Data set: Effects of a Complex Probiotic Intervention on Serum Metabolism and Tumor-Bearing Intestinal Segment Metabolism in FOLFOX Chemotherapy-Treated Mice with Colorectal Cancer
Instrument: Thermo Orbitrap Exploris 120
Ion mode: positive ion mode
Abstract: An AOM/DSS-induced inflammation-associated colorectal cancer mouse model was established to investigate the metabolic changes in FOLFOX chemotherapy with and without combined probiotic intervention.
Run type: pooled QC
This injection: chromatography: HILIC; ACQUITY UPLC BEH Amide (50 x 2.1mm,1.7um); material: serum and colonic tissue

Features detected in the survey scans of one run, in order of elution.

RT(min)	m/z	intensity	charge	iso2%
1.75	596.344	9.7e5	-	-
1.75	175.896	7.8e5	-	-
1.75	391.777	5.2e5	-	-
1.75	994.719	5.1e5	-	-
1.75	796.468	4.8e5	-	-
1.75	226.159	3.9e5	-	-
1.75	482.405	3.4e5	-	-
1.75	158.060	2.3e5	-	-
1.76	711.542	1.2e6	1	-
1.76	987.234	6.7e5	-	-
1.76	984.226	4.6e5	-	-
1.76	655.430	4.5e5	-	-
1.76	118.086	3.4e5	-	-
1.76	172.087	2.6e5	-	-
1.76	388.253	2.6e5	-	-
1.77	76.618	3.0e6	-	-
1.77	1135.669	2.0e6	-	-
1.77	508.376	1.4e6	-	-
1.77	371.264	1.3e6	2	-
1.77	526.329	1.1e6	-	-
1.77	279.159	6.7e5	-	-
1.77	632.945	5.9e5	-	-
1.77	149.023	5.9e5	-	-
1.77	636.493	4.9e5	-	-
1.77	630.446	4.8e5	-	-
1.77	642.932	4.6e5	2	-
1.77	114.091	4.1e5	-	-
1.77	602.392	3.6e5	-	-
1.77	131.092	3.5e5	-	-
1.77	140.118	3.3e5	-	-
1.77	90.055	3.2e5	-	-
1.77	75.172	3.1e5	-	-
1.77	540.392	3.0e5	-	-
1.77	76.841	2.6e5	-	-
1.78	108.055	1.7e6	-	-
1.78	673.526	1.5e6	1	-
1.78	727.515	1.1e6	1	-
1.78	75.061	9.1e5	-	-
1.78	590.381	7.0e5	-	-
1.78	622.478	6.3e5	-	-
1.78	584.310	5.8e5	-	-
1.78	1137.681	5.6e5	-	-
1.78	128.082	4.7e5	-	-
1.78	631.937	4.4e5	-	-
1.78	113.071	4.2e5	-	-
1.78	85.076	4.1e5	-	-
1.78	713.497	3.7e5	-	-
1.79	506.360	2.1e6	-	-
1.79	342.264	1.9e6	1	-
1.79	661.527	7.3e5	-	-
1.79	70.065	6.8e5	-	-
1.79	283.172	6.6e5	-	-
1.79	100.039	5.1e5	-	-
1.79	219.076	4.9e5	-	-
1.79	118.634	4.3e5	-	-
1.79	116.415	3.9e5	-	-
1.79	200.997	3.9e5	-	-
1.79	130.159	3.8e5	-	-
1.79	131.094	3.7e5	-	-
1.79	621.495	3.1e5	-	-
1.79	132.102	2.9e5	-	-
1.80	594.450	1.8e6	-	-
1.80	247.108	1.5e6	-	-
1.80	494.361	1.3e6	-	-
1.80	829.677	1.3e6	1	-
1.80	604.432	7.7e5	-	-
1.80	438.321	5.7e5	-	-
1.80	1127.797	5.5e5	-	-
1.80	116.191	4.4e5	-	-
1.80	432.280	3.3e5	-	-
1.82	112.050	2.3e6	-	-
1.82	831.692	1.3e6	1	-
1.82	115.967	1.0e6	-	-
1.82	504.345	9.3e5	1	-
1.82	1003.708	8.0e5	-	-
1.82	564.327	8.0e5	-	-
1.82	532.338	6.5e5	-	-
1.82	1065.177	6.0e5	-	-
1.82	1081.656	5.3e5	-	-
1.82	98.975	4.3e5	-	-
1.82	274.274	4.1e5	-	-
1.82	102.091	1.9e5	-	-
1.83	999.680	1.4e6	1	-
1.83	130.086	7.4e5	-	-
1.83	115.855	5.3e5	-	-
1.83	1077.624	5.0e5	-	-
1.83	528.309	5.0e5	-	-
1.83	1101.780	4.9e5	-	-
1.83	523.409	4.5e5	-	-
1.83	548.310	4.0e5	-	-
1.83	174.149	3.6e5	-	-
1.84	1029.686	2.0e6	1	-
1.84	749.443	1.4e6	-	-
1.84	975.681	1.2e6	-	-
1.84	158.012	9.8e5	-	-
1.84	1052.170	7.3e5	2	-
1.84	578.392	7.1e5	-	-
1.84	1059.654	5.4e5	-	-
1.84	328.247	3.9e5	-	-
1.84	130.061	3.8e5	-	-
